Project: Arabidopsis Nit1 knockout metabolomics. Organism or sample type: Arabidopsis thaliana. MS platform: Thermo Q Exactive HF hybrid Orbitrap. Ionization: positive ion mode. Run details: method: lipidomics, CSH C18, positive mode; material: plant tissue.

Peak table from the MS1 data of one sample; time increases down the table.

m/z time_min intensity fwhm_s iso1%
1054.299 12.02 2.0e6 2 -
1051.920 12.02 1.1e6 2 93
749.697 12.02 8.7e5 2 66
1014.943 12.02 6.4e5 3 67
760.829 12.02 5.1e5 2 65
902.871 12.04 1.1e6 2 78
1091.308 12.05 2.1e6 2 -
1091.809 12.06 4.6e6 2 174
1061.326 12.06 5.2e5 1 198
397.384 12.06 5.4e5 2 -
1008.949 12.08 3.9e6 2 71
1195.127 12.08 7.0e5 2 98
130.161 12.08 6.2e5 12 -
1128.318 12.09 4.8e6 2 -
1098.835 12.09 1.7e6 2 151
918.901 12.09 1.5e6 2 61
681.635 12.09 1.2e6 2 47
613.572 12.09 1.2e6 2 47
619.618 12.09 1.1e6 2 62
896.676 12.09 8.9e5 2 64
448.841 12.09 8.3e5 2 57
947.858 12.09 7.4e5 2 -
125.533 12.09 6.8e5 2 -
125.588 12.09 5.8e5 2 -
125.477 12.09 5.8e5 2 -
125.644 12.09 5.1e5 2 -
698.662 12.09 4.6e5 2 -
892.886 12.09 4.4e6 2 61
1165.327 12.10 4.2e6 2 -
129.645 12.10 6.5e5 2 -
129.700 12.10 6.0e5 2 -
129.589 12.10 5.3e5 2 -
1135.343 12.11 6.9e5 2 188
1048.980 12.12 2.1e6 3 86
749.696 12.12 7.5e5 2 62
984.947 12.12 2.9e6 2 72
1172.853 12.12 1.3e6 2 162
909.901 12.12 9.0e5 2 48
445.368 12.12 8.9e5 4 -
1027.919 12.12 5.9e5 2 -
535.431 12.14 1.4e6 3 38
930.901 12.14 6.8e5 2 51
214.080 12.15 1.9e6 22 -
996.949 12.16 1.9e6 2 74
613.572 12.17 1.2e6 2 55
543.493 12.17 6.0e5 4 -
1010.964 12.18 2.5e6 2 65
479.393 12.18 1.8e6 40 -
397.383 12.18 9.4e5 3 42
920.917 12.18 9.2e5 2 82
946.932 12.18 7.4e5 2 -
937.933 12.18 7.0e5 3 -
681.635 12.18 5.2e5 3 64
141.001 12.19 4.5e6 18 -
131.163 12.19 2.8e6 2 -
1077.011 12.19 9.2e5 2 86
1050.996 12.20 1.6e6 2 90
960.949 12.21 1.8e6 2 74
211.194 12.21 1.6e6 35 11
1065.011 12.23 4.9e5 2 77
130.162 12.23 4.6e5 3 -
998.964 12.23 3.9e6 2 74
1038.996 12.23 1.5e6 3 79
613.572 12.23 6.4e5 2 55
1020.991 12.24 6.6e5 2 57
1079.026 12.25 6.3e5 2 87
397.383 12.26 8.0e5 3 -
225.210 12.27 1.2e6 36 -
160.023 12.28 7.1e5 64 -
1026.996 12.29 1.0e6 2 87
1067.027 12.29 2.3e6 2 77
1049.022 12.29 1.7e6 2 73
131.163 12.30 3.9e6 5 -
367.336 12.32 1.5e6 2 -
1077.054 12.33 4.1e6 2 67
681.635 12.33 8.4e5 2 46
1095.058 12.34 3.0e6 2 99
214.102 12.34 1.7e6 50 -
659.635 12.37 3.8e6 3 51
1049.962 12.37 3.5e6 3 83
1129.100 12.37 6.4e5 2 73
380.280 12.37 2.1e6 39 -
1115.085 12.37 2.1e6 2 89
1105.085 12.37 1.2e6 2 70
209.081 12.38 3.5e6 2 -
191.071 12.38 2.5e6 3 -
1123.089 12.38 2.1e6 2 54
492.405 12.38 1.4e6 42 -
1163.122 12.39 1.1e6 2 97
135.084 12.39 4.6e5 16 -
352.249 12.40 9.6e5 43 -
214.071 12.40 4.8e5 5 -
141.001 12.40 5.0e6 13 -
130.161 12.41 7.5e5 7 -
1151.121 12.42 1.4e6 2 81
129.102 12.42 6.9e5 14 -
121.029 12.42 5.6e5 43 -
283.275 12.42 5.3e5 38 -
131.163 12.42 4.3e6 10 -
493.409 12.43 4.7e5 7 -
